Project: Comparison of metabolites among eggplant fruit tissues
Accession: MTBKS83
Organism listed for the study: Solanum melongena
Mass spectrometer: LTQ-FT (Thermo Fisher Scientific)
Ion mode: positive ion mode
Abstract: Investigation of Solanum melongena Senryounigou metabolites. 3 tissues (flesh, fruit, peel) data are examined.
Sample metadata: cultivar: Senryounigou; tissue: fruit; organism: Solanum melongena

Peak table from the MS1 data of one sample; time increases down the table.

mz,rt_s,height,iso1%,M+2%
379.031,2352,9.4e2,-,-
1123.761,2352,9.0e2,-,-
610.299,2352,8.7e2,-,-
1119.601,2352,8.0e2,-,-
376.012,2352,6.6e2,-,-
738.603,2352,5.2e2,-,-
449.276,2352,4.9e2,-,-
1118.776,2354,2.5e3,80,-
1139.700,2354,2.1e3,-,-
738.565,2354,1.7e3,-,-
376.048,2354,1.6e3,-,-
1140.570,2354,1.0e3,-,-
449.271,2354,7.4e2,-,-
1101.578,2357,1.5e3,91,-
249.206,2357,1.3e3,-,-
540.927,2357,7.1e2,-,-
378.007,2357,5.8e2,-,-
551.352,2359,2.6e3,-,-
1142.660,2359,1.2e3,-,-
1119.554,2359,8.4e2,-,-
189.015,2359,6.6e2,-,-
810.895,2362,9.7e2,-,-
574.492,2362,8.7e2,-,-
738.433,2365,2.2e3,-,-
738.453,2365,2.0e3,-,-
369.250,2365,1.0e3,-,-
611.287,2365,1.0e3,-,-
188.018,2365,7.2e2,-,-
739.487,2367,1.3e3,-,-
708.467,2367,8.3e2,-,-
738.546,2370,3.1e3,53,-
293.211,2370,1.9e3,-,-
1132.789,2370,1.5e3,-,-
810.326,2370,1.2e3,86,-
117.589,2370,8.4e2,-,-
709.465,2370,8.2e2,-,-
738.583,2370,7.8e2,-,-
810.274,2370,6.0e2,-,-
1139.479,2370,5.6e2,-,-
1123.706,2373,3.0e3,-,-
579.294,2373,1.3e3,-,-
1123.553,2373,1.2e3,-,-
745.466,2373,1.2e3,-,-
1118.853,2373,1.1e3,-,-
610.299,2373,1.0e3,-,-
540.574,2373,6.3e2,-,-
597.304,2375,2.1e3,-,-
1123.594,2375,1.6e3,-,-
614.330,2375,1.5e3,-,-
739.437,2375,1.4e3,-,-
702.472,2375,9.3e2,-,-
304.642,2378,1.1e3,-,-
685.498,2378,1.1e3,-,-
1101.507,2378,6.7e2,-,-
378.016,2381,2.2e3,-,-
376.019,2381,1.9e3,-,-
1124.738,2381,1.3e3,-,-
1123.780,2381,1.2e3,66,-
369.245,2381,1.2e3,-,-
380.038,2383,1.6e3,-,-
554.345,2386,2.2e3,-,-
249.206,2386,1.2e3,-,-
783.573,2386,7.7e2,-,-
381.040,2386,6.7e2,-,-
454.293,2388,3.0e3,-,-
470.358,2388,1.0e3,-,-
369.250,2388,7.8e2,-,-
738.418,2388,7.6e2,-,-
293.211,2391,1.7e3,-,-
756.577,2391,1.1e3,-,-
738.398,2391,8.8e2,-,-
1103.540,2391,6.6e2,-,-
1120.820,2391,6.4e2,-,-
610.234,2391,5.8e2,-,-
711.496,2393,2.7e3,-,-
378.016,2393,2.2e3,-,-
727.511,2393,2.0e3,-,-
782.570,2393,1.4e3,-,-
188.017,2393,1.1e3,-,-
1133.706,2393,8.7e2,-,-
304.647,2393,8.2e2,-,-
715.530,2393,4.5e2,-,-
236.184,2396,2.8e3,-,-
1102.751,2396,1.7e3,-,-
555.349,2396,1.5e3,-,-
626.280,2396,1.3e3,-,-
740.535,2396,1.1e3,-,-
810.390,2396,1.0e3,-,-
376.053,2396,9.9e2,-,-
382.030,2396,8.5e2,-,-
405.204,2396,5.9e2,-,-
850.545,2399,1.3e3,-,-
1121.731,2399,1.3e3,-,-
1142.659,2399,1.2e3,-,-
744.490,2399,1.2e3,-,-
1118.870,2399,8.4e2,-,-
610.309,2401,6.4e2,-,-
740.550,2401,6.3e2,-,-
1132.704,2404,1.3e3,-,-
1118.598,2404,1.0e3,-,-
